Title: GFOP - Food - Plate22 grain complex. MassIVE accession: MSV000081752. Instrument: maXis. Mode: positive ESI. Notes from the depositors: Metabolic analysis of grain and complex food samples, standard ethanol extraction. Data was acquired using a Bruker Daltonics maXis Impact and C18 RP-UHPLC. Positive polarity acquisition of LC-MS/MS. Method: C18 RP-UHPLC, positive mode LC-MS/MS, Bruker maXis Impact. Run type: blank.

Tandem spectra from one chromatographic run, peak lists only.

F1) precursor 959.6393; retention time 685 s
87.0458|5
117.0905|5
175.1350|4
417.2458|3
475.2865|3
533.3290|3
591.3627|5
649.4091|3
707.4562|3
765.5031|4
881.5732|2
939.6254|3
957.1505|3
959.6387|100

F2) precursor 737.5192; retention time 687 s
380.2470|69
389.2523|47
409.2686|83
435.2851|47
438.2884|56
467.3102|91
473.9828|51
496.3317|59
525.3514|100
525.8560|62
554.3725|78
554.8702|54
583.3900|46
583.8949|64
612.4130|60
612.9240|61
641.4321|51
641.9340|54
670.4553|59
670.9585|65
699.4831|57
737.5096|56

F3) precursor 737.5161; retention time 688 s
409.2687|100
409.7737|46
438.2892|80
438.7943|54
467.3064|94
496.3300|83
496.8347|64
525.3500|88
554.3740|94
554.8751|68
583.3879|68
583.8970|50
584.3981|45
612.4103|68
612.9145|67
641.4343|82
641.9267|65
642.4365|45
670.9518|52
679.4608|66
699.4773|72
728.4979|60

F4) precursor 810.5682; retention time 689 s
99.0807|28
108.0876|29
117.0928|34
146.9833|100
184.0747|69
233.1756|35
380.2458|30
417.2696|26
474.9777|28
603.5375|49
612.4051|26
612.9120|27
625.5192|66
641.4329|30
671.4491|26
700.4648|32
749.5215|37
750.5095|37
775.2867|29
808.0318|31
808.2933|40
808.5878|97

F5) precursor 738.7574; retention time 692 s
409.2670|6
409.7710|4
438.2867|5
467.3096|5
467.8072|4
473.9839|4
496.3279|6
496.8318|4
525.3499|6
525.8522|4
554.3688|7
554.8742|5
583.3925|8
583.8953|5
612.4139|10
612.9135|4
641.4363|8
641.9350|5
670.9613|4
699.4821|4
699.9841|4
738.7576|100

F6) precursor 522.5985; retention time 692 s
270.3145|2
282.2762|2
522.5977|100

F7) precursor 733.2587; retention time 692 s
371.2412|50
377.2452|47
380.2466|80
409.2670|100
435.2843|50
438.2898|72
438.7878|47
447.2940|58
467.3106|71
493.3261|49
496.3325|81
496.8333|51
505.3293|51
525.3517|93
554.3700|98
554.8741|46
583.3930|66
583.8933|52
612.4142|74
612.9125|64
641.9324|65
670.4498|51

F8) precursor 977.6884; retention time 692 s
99.0814|4
117.0893|4
157.1181|4
380.2441|5
409.2707|4
447.2954|4
467.3055|6
467.8130|5
496.3340|5
525.3528|8
554.3696|6
583.3919|7
583.9007|4
612.4172|5
612.9159|5
641.4302|7
641.9390|5
670.4639|5
699.4730|7
699.9805|4
969.6662|3
977.6810|100

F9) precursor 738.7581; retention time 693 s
351.2253|4
409.2662|8
415.9357|4
438.2876|6
447.2921|4
467.3087|5
467.8061|3
473.9788|3
496.3293|6
525.3457|7
525.8528|4
554.3694|6
554.8730|3
583.3913|6
612.4110|6
612.9174|4
641.4363|4
641.9380|4
670.4613|6
699.4708|3
728.4979|4
738.7574|100

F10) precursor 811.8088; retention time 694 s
115.0770|3
146.9809|7
157.1039|3
157.1226|3
175.1337|4
184.0741|11
415.9404|3
431.2779|4
467.3123|5
493.9869|4
583.3976|4
612.4141|5
612.9178|4
625.5179|5
749.5113|6
750.5062|4
775.0296|4
775.2909|4
775.7799|5
808.5406|5
808.5791|9
811.8035|100

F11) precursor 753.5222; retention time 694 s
117.0914|11
148.9989|48
380.2477|12
409.2681|16
525.3505|11
554.3766|15
583.3931|18
603.5464|16
625.5189|37
626.5194|15
641.4287|13
670.4622|12
738.5045|19
738.7584|13
739.0071|17
739.2551|11
749.7634|29
750.0159|37
750.2662|30
750.5183|19
751.5287|36
753.5144|100

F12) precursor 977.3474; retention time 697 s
99.0823|3
117.0913|5
186.1234|3
409.2664|7
438.2853|5
467.3118|5
467.8071|3
496.3287|6
525.3491|5
525.8550|4
554.3771|4
554.8668|4
583.3931|6
583.8962|4
612.4143|6
612.9116|4
641.9266|4
670.4523|6
679.4623|3
699.4728|5
728.4971|3
977.3490|100
